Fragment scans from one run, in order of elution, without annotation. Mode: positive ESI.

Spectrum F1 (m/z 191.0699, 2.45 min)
72.9366[24.1] 77.0393[25.1] 91.0539[49.5] 101.0382[62.3]
102.0473[33.7] 115.0538[73.1] 116.0583[28.1] 129.0408[22.6]
144.0565[52.7] 145.0633[54.3] 147.0439[59.8] 173.0584[22.9]
176.0463[100.0] 191.0685[81.6]

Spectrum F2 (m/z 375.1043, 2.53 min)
46.0644[10.2] 105.0455[10.0] 127.0410[14.6] 149.0231[92.0]
163.0348[8.3] 177.0186[9.5] 177.0525[24.3] 180.0862[11.7]
184.0732[8.3] 185.0370[23.6] 205.0874[9.2] 253.1982[8.8]
349.1103[12.4] 375.1031[100.0]

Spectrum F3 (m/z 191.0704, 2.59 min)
77.0369[29.3] 78.9848[20.4] 91.0541[66.6] 102.0457[43.9]
107.0491[15.6] 115.0542[40.5] 116.0622[21.8] 121.0629[24.6]
147.0441[39.0] 149.0597[22.1] 163.0745[23.8] 173.0607[16.1]
176.0472[53.9] 191.0685[100.0]

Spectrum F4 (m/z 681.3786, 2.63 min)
89.0576[10.2] 96.0167[10.0] 127.0383[8.2] 255.0224[10.8]
507.2560[10.6] 509.2741[8.2] 516.3025[10.2] 517.3132[9.8]
518.3199[40.3] 519.3262[17.8] 520.3261[10.2] 521.3396[9.8]
679.3643[25.4] 681.3876[100.0]

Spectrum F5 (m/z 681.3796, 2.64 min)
209.0031[9.2] 239.1285[9.9] 309.1177[11.4] 361.2019[9.2]
369.2692[9.9] 373.1906[13.3] 409.1281[10.4] 507.2585[12.8]
516.3031[9.0] 518.3111[11.9] 519.3223[10.7] 520.3352[27.4]
679.0536[9.2] 681.3826[100.0]

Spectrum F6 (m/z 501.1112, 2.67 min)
199.1462[6.1] 200.0286[7.5] 254.0743[7.5] 273.0780[5.0]
325.0318[17.8] 326.0305[4.6] 341.0689[7.3] 349.0581[9.0]
369.1494[5.9] 386.9535[6.3] 499.1011[10.7] 499.1597[6.7]
499.2280[8.2] 501.1140[100.0]

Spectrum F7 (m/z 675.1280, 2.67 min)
169.0616[6.2] 191.0665[8.4] 243.1123[7.3] 367.1629[7.6]
529.0833[46.4] 530.0746[10.2] 673.2569[7.6] 675.1306[100.0]

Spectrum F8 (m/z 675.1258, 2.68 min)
87.0439[5.8] 139.0438[7.0] 200.0454[4.4] 214.9974[5.5]
227.0344[4.4] 317.0284[4.4] 325.0386[6.4] 500.0654[4.5]
529.0757[56.5] 529.1581[3.3] 530.0767[5.0] 531.0712[3.9]
614.9893[3.3] 675.1299[100.0]

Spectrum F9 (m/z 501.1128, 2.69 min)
141.0544[9.1] 185.0406[8.6] 200.0782[4.8] 273.0912[5.4]
314.9932[5.6] 325.0283[8.9] 326.0371[6.9] 339.2705[4.9]
343.1022[8.8] 349.0634[8.6] 411.2460[5.3] 499.0982[16.7]
499.2291[5.7] 501.1149[100.0]

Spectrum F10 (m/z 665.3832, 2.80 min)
139.0732[10.7] 151.0743[10.7] 257.1541[11.0] 337.2465[9.0]
421.9709[9.0] 435.2484[11.0] 501.3582[12.1] 502.3315[16.7]
503.3382[15.3] 504.3453[18.4] 506.3416[9.3] 663.2836[10.4]
663.3630[17.5] 665.3870[100.0]

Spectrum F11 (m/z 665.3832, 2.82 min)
137.0936[10.5] 192.1487[9.6] 218.0823[11.0] 267.1958[11.5]
286.7067[10.7] 483.3040[9.6] 501.3265[9.4] 502.3264[34.6]
503.3332[20.1] 504.3438[34.9] 618.9630[9.4] 663.1526[9.1]
663.3779[13.9] 665.3844[100.0]

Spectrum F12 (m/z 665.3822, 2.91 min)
86.0999[6.4] 133.9808[6.9] 242.1535[5.9] 251.1627[6.4]
293.2139[5.8] 342.0422[7.8] 500.3226[6.1] 502.3261[32.1]
503.3346[27.6] 504.3450[14.3] 505.3506[27.6] 663.3351[8.9]
663.3752[7.2] 665.3877[100.0]

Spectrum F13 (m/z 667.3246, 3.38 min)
104.0095[8.4] 217.0780[9.9] 226.9570[7.7] 262.9252[7.9]
343.2277[7.9] 344.9355[7.9] 347.0940[100.0] 348.1003[13.2]
468.8228[7.2] 569.7318[8.2] 574.2608[7.7] 624.1313[8.7]
631.3673[7.7] 667.3340[56.0]

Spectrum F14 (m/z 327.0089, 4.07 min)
66.8935[7.9] 86.0952[18.7] 91.0531[6.8] 98.9845[100.0]
99.0132[7.1] 116.9960[6.8] 150.0881[6.8] 174.9942[14.1]
176.9876[11.2] 183.1431[5.9] 191.9130[6.2] 233.1550[7.1]
250.9953[6.2] 309.2329[6.0]

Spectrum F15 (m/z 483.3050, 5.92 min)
45.0352[11.2] 146.9996[7.2] 164.0710[7.2] 165.0412[12.6]
187.0360[22.8] 191.1217[8.1] 227.2058[7.0] 232.9841[6.3]
276.9307[5.3] 288.9219[8.6] 319.2594[26.3] 320.2676[8.4]
321.2769[29.8] 483.3094[100.0]

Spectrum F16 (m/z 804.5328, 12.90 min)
71.0715[10.0] 105.0300[8.8] 165.0946[10.5] 168.9964[12.2]
184.0734[100.0] 184.1137[12.4] 186.0813[13.4] 200.9540[10.3]
218.9448[6.9] 328.0912[8.8] 379.0598[6.7] 434.8178[6.7]
496.3344[6.2] 601.8723[7.4]

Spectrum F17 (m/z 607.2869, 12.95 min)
433.2439[5.5] 434.2515[7.1] 460.2251[9.4] 461.2345[11.0]
491.2451[5.4] 491.5735[5.4] 503.2426[7.0] 505.2256[5.5]
518.2734[7.1] 518.8212[7.5] 520.2756[9.0] 547.2699[60.8]
548.2800[13.4] 607.2954[100.0]

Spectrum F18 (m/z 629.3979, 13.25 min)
95.0869[8.9] 133.0852[10.6] 134.9805[7.1] 171.1405[7.1]
185.0773[10.2] 191.0524[8.1] 227.2004[10.8] 231.1405[7.1]
244.2375[10.2] 288.9187[8.7] 304.0219[7.7] 425.3454[8.7]
570.2729[7.1] 629.4031[100.0]

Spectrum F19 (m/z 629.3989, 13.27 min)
149.1009[9.4] 173.1313[9.4] 183.0986[5.6] 201.1671[7.0]
214.9703[8.1] 236.0006[6.9] 261.1642[8.0] 356.8813[8.7]
371.9995[6.3] 524.1476[7.4] 557.2802[8.1] 563.3063[6.3]
595.4509[7.8] 629.4030[100.0]

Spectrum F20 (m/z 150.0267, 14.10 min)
45.0329[2.9] 59.0486[3.1] 65.0386[58.9] 66.0416[5.6]
79.0516[2.9] 92.0247[2.9] 93.0330[22.7] 97.9376[4.0]
111.0419[3.5] 121.0303[100.0] 122.0318[4.5] 123.0955[2.8]
134.0633[3.4] 150.0285[5.5]

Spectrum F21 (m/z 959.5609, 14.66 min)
72.9667[15.7] 97.0265[16.3] 111.0420[22.2] 133.0838[15.7]
261.2249[20.9] 280.2341[15.0] 336.2670[14.4] 443.1135[20.3]
489.2725[32.0] 519.2927[21.6] 681.3463[100.0] 682.3477[35.3]
776.3607[13.1]

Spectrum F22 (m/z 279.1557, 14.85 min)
55.0654[12.8] 65.0400[10.7] 87.0449[20.1] 95.0164[11.5]
109.1027[12.8] 121.0320[7.8] 129.0171[13.5] 146.0945[11.7]
147.0481[7.6] 149.0219[100.0] 150.0292[10.4] 201.0465[7.8]
205.9741[5.2]

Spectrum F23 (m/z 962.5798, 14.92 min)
90.9765[42.3] 184.9816[77.5] 336.2622[42.3] 518.2092[35.2]
629.1811[42.3] 681.3445[100.0] 681.3954[60.6] 683.3506[76.1]
683.4177[39.4] 684.3515[71.8] 685.3508[57.7] 757.4784[47.9]
959.5823[40.9] 960.5646[40.9]

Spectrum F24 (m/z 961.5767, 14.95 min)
147.0034[87.2] 321.1446[66.0] 337.2702[70.2] 365.1110[59.5]
405.1362[66.0] 482.9106[53.2] 641.7891[68.1] 681.3563[59.5]
682.2007[80.8] 683.3798[42.5] 684.3826[51.0] 685.3558[74.5]
799.5396[100.0] 801.3221[53.2]

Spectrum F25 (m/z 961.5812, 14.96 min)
148.9327[7.6] 261.2232[10.3] 331.1482[7.9] 343.2165[8.5]
627.1854[9.7] 681.3503[12.1] 682.3482[5.8] 683.3605[26.1]
684.3629[7.2] 684.4063[4.5] 800.5261[4.7] 959.5947[7.6]
961.5908[100.0]

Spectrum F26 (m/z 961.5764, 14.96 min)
127.0391[5.7] 163.0580[3.8] 281.9156[4.6] 335.2647[5.5]
491.2081[5.3] 526.1423[6.5] 598.4871[4.0] 599.4785[5.0]
658.9176[7.1] 681.3539[9.5] 683.3691[21.8] 684.3616[5.2]
800.5463[9.2] 961.5867[100.0]

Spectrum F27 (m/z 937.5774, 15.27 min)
125.0700[16.1] 261.2326[18.4] 262.2246[16.7] 313.2671[21.4]
347.0966[23.2] 575.4916[19.6] 591.4962[15.5] 593.5021[27.4]
594.5057[35.7] 659.3607[42.3] 660.3752[26.8] 681.3489[100.0]
682.3402[30.4] 807.8488[17.9]

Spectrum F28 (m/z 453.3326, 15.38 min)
91.0545[9.5] 113.1372[15.3] 115.0746[8.3] 131.0866[11.7]
133.0876[9.7] 187.0369[76.9] 188.0403[16.3] 191.0685[6.1]
277.1577[10.5] 311.2020[7.8] 366.7640[9.5] 383.2909[8.8]
415.3621[9.0] 453.3366[100.0]

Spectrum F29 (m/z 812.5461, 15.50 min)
85.0321[4.2] 95.0858[8.6] 109.0262[4.3] 141.1656[4.0]
191.0011[4.7] 239.2393[14.4] 313.2726[100.0] 314.2768[17.6]
315.2813[4.1] 539.2902[12.8] 551.5031[25.5] 552.5039[6.8]
555.2490[4.4] 569.5063[4.3]

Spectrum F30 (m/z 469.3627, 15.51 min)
45.0330[3.9] 71.0491[3.5] 99.1166[3.9] 109.1010[5.0]
140.1160[3.6] 161.0521[3.9] 228.2128[5.1] 283.1724[4.0]
329.1790[4.2] 433.3583[4.7] 434.3694[3.6] 445.6937[5.0]
457.7153[3.3] 469.3643[100.0]

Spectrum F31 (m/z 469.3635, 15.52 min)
85.1017[6.4] 105.0699[3.9] 115.0773[4.3] 121.0973[7.3]
123.0056[4.6] 123.1161[4.3] 329.1672[5.0] 331.9024[4.5]
391.3859[4.5] 435.3394[4.0] 451.0789[3.8] 467.0693[5.9]
467.4667[4.7] 469.3661[100.0]

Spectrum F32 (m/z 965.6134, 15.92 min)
336.2586[5.4] 363.0224[5.4] 666.4191[3.7] 681.3553[5.8]
685.2850[7.5] 685.3862[4.5] 687.4119[4.7] 752.8081[10.1]
794.7326[4.1] 801.8295[3.7] 805.5789[4.5] 818.8895[5.0]
836.9586[4.1] 965.6216[100.0]

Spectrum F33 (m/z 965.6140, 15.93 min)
91.0380[4.6] 97.0131[9.7] 117.0544[7.3] 283.9734[4.6]
342.3074[9.0] 365.1152[5.3] 405.1612[4.1] 436.9402[7.8]
445.2360[5.7] 651.2713[5.8] 681.3455[23.0] 687.3857[4.6]
963.6964[5.1] 965.6154[100.0]

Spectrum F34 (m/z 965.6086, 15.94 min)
226.9540[3.3] 342.3154[3.3] 626.8004[2.5] 681.3430[5.3]
682.3529[4.8] 687.3972[3.5] 803.5536[3.1] 965.6201[100.0]

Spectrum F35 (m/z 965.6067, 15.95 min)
109.1035[3.1] 277.1919[3.2] 336.2697[2.2] 343.3112[4.2]
365.0995[2.3] 525.3328[2.8] 681.3552[7.9] 682.3367[3.1]
685.3401[4.0] 687.3961[8.4] 782.4564[2.4] 803.5701[4.6]
804.5464[3.0] 965.6194[100.0]

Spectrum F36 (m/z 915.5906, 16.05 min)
170.0699[39.4] 313.2718[36.2] 314.2743[38.3] 347.0958[36.2]
498.3082[38.3] 513.2955[37.2] 533.4091[51.1] 574.3737[25.5]
659.3655[100.0] 660.3499[41.5] 753.5597[26.6]

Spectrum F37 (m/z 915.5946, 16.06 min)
239.2394[4.5] 315.2771[3.8] 347.1017[3.4] 659.3654[23.6]
659.8176[4.8] 856.1511[5.9] 915.6039[100.0]

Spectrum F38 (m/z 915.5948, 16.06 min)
307.8464[3.7] 497.3125[2.8] 636.2440[2.7] 659.3644[16.7]
661.3853[4.0] 682.1866[4.8] 753.5533[8.9] 870.8355[3.2]
915.6031[100.0]

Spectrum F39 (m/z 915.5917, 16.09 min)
243.0793[5.0] 313.2835[7.8] 341.2689[8.0] 406.1403[5.0]
573.5133[8.5] 659.3604[17.5] 660.3658[13.7] 674.1692[5.5]
915.6050[100.0]

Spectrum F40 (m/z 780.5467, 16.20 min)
80.9723[11.9] 83.0839[10.1] 86.0968[33.8] 123.1175[11.9]
146.9824[100.0] 184.0727[38.7] 348.8247[8.6] 465.2354[13.6]
479.3052[9.9] 575.4988[14.3] 576.5067[9.9] 597.4857[26.2]
598.4845[22.6] 780.5563[55.4]

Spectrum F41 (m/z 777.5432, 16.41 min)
45.0331[12.3] 109.1026[13.6] 146.9817[38.0] 151.0756[11.9]
161.1336[11.4] 186.0461[10.4] 205.7841[10.1] 226.9523[14.3]
497.3125[16.3] 521.3185[33.1] 527.0323[13.3] 575.4969[16.5]
775.5433[14.8] 777.5526[100.0]

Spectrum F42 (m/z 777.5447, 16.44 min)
71.0727[4.2] 123.1178[6.7] 146.9767[4.9] 239.2367[4.3]
285.9911[4.0] 334.9739[4.0] 337.2761[6.5] 338.2763[7.9]
497.3068[15.7] 498.3099[9.3] 521.3087[20.8] 522.3120[9.2]
770.1584[4.9] 777.5490[100.0]

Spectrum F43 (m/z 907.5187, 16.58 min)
541.2042[8.1] 569.2044[100.0] 570.2076[45.7] 571.2106[13.5]
572.2126[9.9] 596.1882[7.8] 597.1968[13.3] 597.2419[7.3]
598.2027[15.2] 628.2161[37.5] 629.2300[51.7] 630.2269[30.8]
631.2264[7.3] 907.5220[10.6]

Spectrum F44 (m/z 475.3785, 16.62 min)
59.0619[6.8] 71.0820[9.7] 81.9509[6.8] 85.0995[7.4]
145.0290[37.4] 147.0642[6.8] 149.0827[6.4] 173.0894[6.8]
177.0554[100.0] 178.0547[13.3] 195.0639[38.6] 196.0667[9.3]
299.0612[8.8] 475.3725[8.8]

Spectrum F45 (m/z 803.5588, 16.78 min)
101.0945[5.6] 177.1309[8.5] 242.9258[6.9] 243.0814[5.6]
304.0510[11.1] 333.2162[8.8] 339.8434[7.7] 519.2706[10.3]
519.2971[21.4] 520.2966[8.7] 525.3390[13.7] 571.9640[5.7]
591.5276[6.2] 803.5657[100.0]

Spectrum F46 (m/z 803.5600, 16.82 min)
62.0320[6.9] 69.0339[7.7] 91.0373[7.9] 97.0265[6.9]
133.9845[6.9] 375.0575[6.9] 503.3646[9.9] 513.7827[7.1]
519.2910[15.2] 519.3787[6.3] 520.2943[15.8] 529.7932[6.9]
534.9159[7.1] 803.5696[100.0]

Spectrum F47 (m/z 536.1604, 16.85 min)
59.0604[13.0] 91.0565[11.7] 147.0650[36.0] 149.0434[28.0]
281.0506[100.0] 282.0582[16.5] 283.0304[18.8] 284.0333[11.5]
299.0614[36.5] 301.0568[13.5] 326.9658[19.8] 344.9811[19.8]
503.1068[27.0] 536.1657[26.8]

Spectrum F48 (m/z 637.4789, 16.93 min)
45.0363[9.1] 81.0689[11.3] 90.9730[9.1] 97.0992[7.3]
123.0837[10.7] 216.9216[8.0] 267.1171[8.4] 336.2496[10.7]
339.2804[5.6] 400.1328[11.3] 499.3907[5.8] 520.2855[5.6]
635.9406[7.8] 637.4839[100.0]

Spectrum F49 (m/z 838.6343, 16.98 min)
59.0583[5.6] 90.9771[5.2] 175.1062[5.5] 226.9610[6.4]
282.8221[4.7] 283.2628[7.3] 329.1183[5.9] 453.1657[5.6]
467.2873[5.5] 564.0019[4.8] 637.8468[6.2] 835.6914[5.2]
836.6011[5.2] 838.6415[100.0]

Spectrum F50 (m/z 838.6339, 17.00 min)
129.0589[6.7] 135.0039[7.1] 186.9963[8.3] 199.1695[7.7]
226.9476[4.9] 245.1490[6.8] 265.1973[5.6] 277.9889[4.1]
283.2610[5.2] 436.9251[3.9] 446.9602[5.1] 534.2184[4.1]
693.8073[7.7] 838.6401[100.0]

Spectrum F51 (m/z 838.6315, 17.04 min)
224.1508[2.8] 357.9041[4.8] 369.1754[6.8] 404.8485[4.3]
443.8144[3.1] 497.9599[4.9] 515.0712[4.6] 534.4124[3.1]
557.3269[3.5] 838.6406[100.0]

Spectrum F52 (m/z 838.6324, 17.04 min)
137.1273[10.7] 200.9527[6.8] 216.9237[6.2] 232.9876[8.9]
315.1408[8.0] 454.8992[7.5] 545.3220[9.6] 568.8666[5.3]
577.5089[5.7] 700.7660[9.1] 723.1852[5.5] 838.6399[100.0]

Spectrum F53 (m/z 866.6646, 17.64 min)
158.9656[7.2] 160.0336[8.1] 172.9779[4.5] 181.0894[11.0]
211.1320[11.7] 218.9195[6.3] 228.0061[5.4] 346.9706[4.5]
451.0851[6.3] 456.9396[8.3] 500.3336[11.9] 686.6102[5.2]
851.6254[5.6] 866.6725[100.0]

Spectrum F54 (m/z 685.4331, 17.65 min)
97.0639[8.1] 102.0557[8.7] 113.0787[7.4] 123.0376[8.1]
267.2639[8.1] 298.2758[8.1] 299.2793[8.1] 317.2788[7.9]
332.3323[9.6] 539.2527[8.7] 647.6140[10.8] 682.6371[7.9]
683.6353[9.3] 685.4357[100.0]

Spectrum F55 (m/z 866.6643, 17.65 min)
60.0588[7.4] 191.0680[7.0] 311.0466[7.2] 500.3122[6.4]
547.3744[4.7] 567.0522[7.8] 581.4039[6.1] 806.3398[4.3]
811.5915[5.5] 864.8658[4.1] 866.6723[100.0]

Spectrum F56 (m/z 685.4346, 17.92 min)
64.9793[4.3] 108.9498[4.3] 167.0590[7.6] 184.0706[5.5]
221.0848[11.1] 222.0840[5.2] 225.0388[3.8] 341.0223[4.0]
342.0181[4.3] 353.8285[5.8] 430.9697[6.5] 653.1313[5.2]
670.1595[4.7] 685.4390[100.0]

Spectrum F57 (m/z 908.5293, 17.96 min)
74.0686[2.8] 380.1120[2.5] 553.0909[2.7] 553.2204[100.0]
554.2203[26.7] 555.2271[4.9] 556.2186[3.9] 584.2263[2.3]
597.2191[8.7] 598.2059[4.6] 629.2363[17.3] 630.2449[10.5]
631.2503[3.8] 908.5374[9.3]

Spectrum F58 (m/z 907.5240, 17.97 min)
104.9968[4.0] 474.8043[4.4] 526.2265[3.9] 552.2082[4.0]
553.2204[100.0] 554.2220[42.3] 555.2231[19.6] 570.2208[4.4]
597.2069[6.1] 598.2139[3.9] 628.2244[6.0] 629.2412[20.2]
630.2480[6.9] 631.2327[4.9]

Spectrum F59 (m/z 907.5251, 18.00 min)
135.0106[2.3] 525.2257[2.7] 553.2221[100.0] 553.2768[2.2]
553.7244[2.7] 554.2252[32.2] 555.2286[11.6] 585.2426[4.4]
597.2098[10.4] 598.2221[5.7] 629.2388[23.3] 630.2460[11.3]
631.2385[5.8] 686.8170[2.2]

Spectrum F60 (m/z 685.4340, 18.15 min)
73.0475[25.4] 90.9754[11.2] 91.0569[10.5] 91.0709[11.5]
147.0663[24.7] 167.1043[11.5] 203.1049[11.0] 221.0821[22.7]
225.0450[11.7] 239.0927[20.4] 341.0177[27.7] 355.0725[43.7]
359.0314[14.0] 685.4382[100.0]

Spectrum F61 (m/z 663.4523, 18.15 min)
57.0686[9.0] 327.0781[5.7] 383.1431[28.4] 439.2012[70.6]
440.2057[29.9] 441.2047[4.8] 495.2647[100.0] 496.2663[35.7]
497.2734[5.3] 551.3322[16.0] 552.3221[4.7] 607.3917[10.6]
608.4000[14.8] 663.4573[63.3]

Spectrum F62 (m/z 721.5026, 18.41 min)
59.0609[100.0] 90.9763[5.9] 118.9767[9.8] 121.1031[6.7]
128.9556[10.4] 175.1446[6.8] 252.9748[9.4] 327.2934[6.5]
430.0887[8.0] 433.9796[8.0] 495.2682[6.8] 607.3883[8.4]
624.5079[5.9] 721.5125[11.9]

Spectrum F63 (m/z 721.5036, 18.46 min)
59.0607[100.0] 59.0723[15.7] 90.9759[10.9] 167.1148[5.5]
179.1048[6.2] 226.9469[7.1] 229.9583[4.8] 240.9718[6.1]
293.1169[5.5] 317.9040[5.7] 442.0024[5.1] 443.8243[4.6]
583.1624[5.4] 721.5056[13.1]

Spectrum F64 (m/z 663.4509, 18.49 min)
57.0697[21.6] 104.9910[10.5] 226.9490[11.2] 383.1380[33.8]
439.2029[70.3] 440.2099[8.9] 495.2651[100.0] 496.2672[42.2]
497.2701[7.4] 551.3270[12.7] 552.3282[7.5] 607.3818[12.0]
661.3229[9.2] 663.4528[46.1]

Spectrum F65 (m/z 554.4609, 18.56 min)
89.0599[13.3] 121.0857[17.2] 128.0230[15.4] 137.1337[12.5]
159.1165[12.2] 161.1299[19.4] 162.9932[11.1] 200.9557[12.5]
203.1360[13.6] 329.2466[12.9] 334.9304[12.5] 348.8778[13.6]
383.2099[25.4] 554.4594[100.0]

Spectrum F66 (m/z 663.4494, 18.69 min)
57.0702[20.7] 90.9757[6.8] 120.0880[6.3] 242.9709[5.9]
327.0792[6.8] 328.0833[10.5] 383.1394[18.5] 439.2032[94.0]
440.2034[34.4] 495.2665[100.0] 496.2677[46.8] 551.3306[25.5]
607.3929[19.8] 608.3999[19.6]

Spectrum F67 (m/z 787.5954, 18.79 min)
89.0593[6.0] 107.0876[4.7] 109.0873[5.2] 128.1432[6.3]
171.1369[7.3] 226.0937[5.0] 226.9518[6.1] 237.1796[7.3]
240.9619[7.3] 483.3738[6.0] 583.4116[6.0] 657.3040[6.4]
774.5939[5.3] 787.5995[100.0]

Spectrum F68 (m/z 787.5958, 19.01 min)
151.0779[7.3] 172.9839[5.0] 200.9477[4.1] 215.1042[6.6]
228.2162[7.3] 240.9630[6.4] 377.3391[5.5] 472.8167[7.7]
537.1829[6.9] 570.8673[5.5] 726.7075[3.9] 769.5911[5.8]
785.5104[3.9] 787.6022[100.0]

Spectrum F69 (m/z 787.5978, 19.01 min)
62.9818[5.5] 90.9797[7.2] 158.9627[4.6] 171.1351[8.8]
175.0976[8.5] 177.1643[6.7] 189.1238[4.8] 226.9525[9.1]
228.1882[3.9] 245.1723[4.2] 295.1720[6.0] 319.1271[3.9]
424.4010[4.0] 787.6033[100.0]

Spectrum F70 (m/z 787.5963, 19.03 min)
125.0954[5.7] 133.1024[3.8] 149.1343[4.0] 184.1058[3.6]
186.9939[3.3] 203.1818[6.3] 226.9497[3.0] 227.1833[3.3]
227.2005[4.8] 228.1138[3.6] 253.0577[5.3] 297.2025[4.9]
422.9767[3.3] 787.6031[100.0]

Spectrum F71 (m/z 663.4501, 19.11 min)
57.0716[16.0] 57.0859[8.9] 327.0767[5.5] 383.1404[24.0]
439.2064[46.3] 440.2028[28.8] 495.2659[100.0] 496.2696[16.1]
551.3297[8.9] 552.3311[8.0] 607.3783[7.3] 607.4091[8.1]
608.4005[6.0] 663.4569[33.4]

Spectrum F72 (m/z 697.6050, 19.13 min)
83.0868[4.0] 121.0639[3.8] 139.0789[4.0] 139.1184[4.0]
151.0757[100.0] 152.0791[12.6] 177.0941[8.7] 191.1069[38.0]
193.1118[3.9] 205.1236[24.0] 206.1245[4.0] 265.2533[5.4]
415.3577[6.4] 679.6064[5.3]

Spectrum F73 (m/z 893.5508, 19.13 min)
288.9286[2.9] 527.2043[3.4] 528.2161[3.5] 539.2417[100.0]
539.3589[3.4] 540.2446[44.1] 541.2512[7.9] 556.2308[3.0]
570.2841[3.4] 583.2266[5.4] 585.2326[3.0] 615.2577[15.1]
616.2604[4.6] 893.5594[28.6]

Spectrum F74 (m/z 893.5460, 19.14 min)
112.1193[2.1] 528.2035[2.1] 539.2409[100.0] 540.2445[46.9]
541.2463[9.1] 555.2193[2.5] 556.2455[4.2] 570.2570[3.1]
583.2274[5.9] 614.2667[2.0] 615.2631[15.3] 616.2586[3.7]
893.5552[16.9]

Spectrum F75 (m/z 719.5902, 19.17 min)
46.0666[14.3] 59.0608[100.0] 60.0549[12.0] 172.9802[9.4]
193.1930[14.3] 227.0710[9.9] 305.1459[11.4] 437.2123[8.1]
567.4486[8.8] 570.5314[9.4] 586.3333[9.4] 635.5327[9.1]
717.4236[7.8] 719.5973[12.5]

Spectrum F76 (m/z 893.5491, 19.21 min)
524.2192[2.0] 538.2344[2.6] 539.2419[100.0] 540.2441[39.1]
541.2523[4.6] 542.2270[2.0] 570.2593[2.1] 615.2598[16.9]
616.2647[8.9] 893.5611[10.9]

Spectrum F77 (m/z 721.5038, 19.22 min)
59.0605[100.0] 60.0825[13.9] 204.1447[11.3] 278.1824[8.2]
333.2322[6.2] 660.4882[6.4] 721.5085[8.8]

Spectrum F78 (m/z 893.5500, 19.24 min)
538.2300[3.5] 539.2412[100.0] 540.2466[30.1] 541.2467[4.2]
583.2253[2.7] 614.2445[4.4] 615.2560[14.9] 616.2698[6.9]
617.2651[2.6] 893.5610[28.5]

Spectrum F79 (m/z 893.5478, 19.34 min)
83.0853[2.3] 163.1491[4.1] 527.2114[2.2] 539.2431[100.0]
540.2469[37.4] 541.2198[4.8] 542.2490[2.2] 615.2559[9.1]
616.2653[4.8]

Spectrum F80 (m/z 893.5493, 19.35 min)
225.1299[3.0] 226.9516[2.9] 311.0276[2.8] 538.0226[2.8]
539.2437[100.0] 540.2424[41.1] 541.2407[6.8] 614.2618[4.6]
615.2601[16.7] 616.2595[6.8] 617.2662[5.9] 646.8422[4.0]
757.0826[3.4] 893.5564[28.6]

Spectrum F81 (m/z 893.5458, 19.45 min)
185.0758[4.9] 494.4429[5.3] 538.2294[7.1] 539.2434[100.0]
540.2462[36.0] 541.2483[7.0] 542.2341[5.4] 554.0817[4.9]
583.2198[8.4] 601.5193[5.0] 615.2546[25.5] 616.2678[12.8]
634.9686[5.7] 893.5529[11.5]

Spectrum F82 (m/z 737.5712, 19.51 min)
73.0294[12.6] 89.0626[10.8] 119.0858[9.3] 186.9932[10.1]
223.0972[10.6] 226.9517[8.5] 258.9386[6.4] 315.1192[7.7]
436.8775[6.7] 464.8997[5.2] 485.2899[7.7] 592.8080[5.2]
673.9161[9.0] 737.5720[100.0]

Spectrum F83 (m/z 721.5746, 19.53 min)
59.0603[100.0] 60.0581[10.2] 71.0869[7.2] 90.9757[10.9]
228.9505[7.0] 233.9178[9.8] 240.9654[9.4] 317.1681[7.4]
347.2898[10.9] 396.8778[8.3] 397.2746[42.0] 399.9163[6.5]
624.9762[6.8] 721.5740[40.7]

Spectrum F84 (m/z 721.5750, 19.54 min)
59.0606[100.0] 135.0461[10.4] 230.9351[8.7] 240.9693[17.2]
291.9044[8.7] 310.3100[9.9] 329.1604[9.2] 347.2854[9.9]
368.8902[9.2] 397.2751[23.1] 398.2729[14.1] 399.2800[10.1]
449.1966[10.4] 721.5761[83.3]

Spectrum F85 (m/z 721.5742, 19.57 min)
59.0607[100.0] 60.0629[6.7] 81.0851[9.6] 90.9738[5.8]
99.0793[5.6] 219.0569[6.3] 323.0602[6.3] 328.0876[6.0]
395.3661[7.5] 397.2792[34.2] 398.2698[5.8] 436.1731[6.8]
551.3155[6.5] 721.5751[20.0]

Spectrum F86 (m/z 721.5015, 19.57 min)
59.0607[100.0] 60.0634[14.8] 87.0454[7.6] 106.0380[11.6]
127.0785[9.6] 187.1361[7.2] 209.0340[9.2] 293.0876[8.0]
360.8618[7.8] 397.2747[16.2] 398.2725[8.0] 551.3304[9.0]
587.8934[6.8] 719.4662[6.8]

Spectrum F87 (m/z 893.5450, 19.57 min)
87.0451[4.9] 158.9620[5.7] 482.1695[4.2] 515.4496[4.0]
539.2427[100.0] 539.3105[4.6] 540.2468[28.2] 541.0406[4.3]
541.2432[5.4] 583.2359[6.6] 615.2553[27.2] 616.2503[11.3]
620.8069[4.8] 881.0092[6.7]

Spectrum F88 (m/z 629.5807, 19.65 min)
59.0594[11.6] 64.9783[13.3] 95.0494[8.0] 97.0992[12.8]
104.0156[14.2] 111.1143[9.4] 166.0974[8.0] 187.0444[11.4]
216.9232[9.9] 226.9575[10.1] 240.9663[8.9] 455.8181[8.7]
561.8647[9.2] 629.5856[100.0]

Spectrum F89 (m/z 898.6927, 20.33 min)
60.0575[11.4] 91.0550[11.1] 97.1018[13.3] 222.1944[10.1]
259.0923[13.3] 301.2123[12.5] 587.2525[9.3] 596.4700[20.7]
598.4948[17.8] 617.4493[17.8] 618.4543[14.1] 619.4698[21.5]
653.2231[11.1] 898.6979[100.0]

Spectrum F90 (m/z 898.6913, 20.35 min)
59.0622[16.2] 95.0829[26.9] 109.0604[8.7] 153.1287[9.6]
263.2302[8.0] 301.2196[10.3] 596.4716[8.4] 597.4894[33.3]
617.4504[20.6] 618.4658[18.7] 619.4733[78.7] 620.4735[14.5]
621.4885[9.6] 898.7045[100.0]

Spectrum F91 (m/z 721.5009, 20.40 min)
59.0607[100.0] 60.0645[26.1] 60.0792[12.6] 90.9775[17.6]
125.0229[9.6] 161.0146[15.7] 169.0486[9.9] 172.9788[11.8]
184.0699[12.4] 221.1375[11.0] 280.1736[9.3] 311.2946[11.0]
459.0126[8.8] 551.3297[11.0]

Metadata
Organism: Nepenthes x ventrata
MS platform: Bruker Daltonics maXis series
Preparation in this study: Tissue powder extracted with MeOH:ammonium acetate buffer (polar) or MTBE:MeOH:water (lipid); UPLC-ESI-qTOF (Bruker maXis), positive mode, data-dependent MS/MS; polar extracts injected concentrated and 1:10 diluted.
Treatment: untreated (no prey)
Method: diluted 1:10 injection, positive mode
Time: 0 h
Extract: non-polar (MTBE)
Material: leaf blade
Title: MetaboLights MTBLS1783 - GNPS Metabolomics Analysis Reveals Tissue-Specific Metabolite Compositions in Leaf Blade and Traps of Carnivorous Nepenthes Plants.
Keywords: GNPS Metabolomics MetaboLights
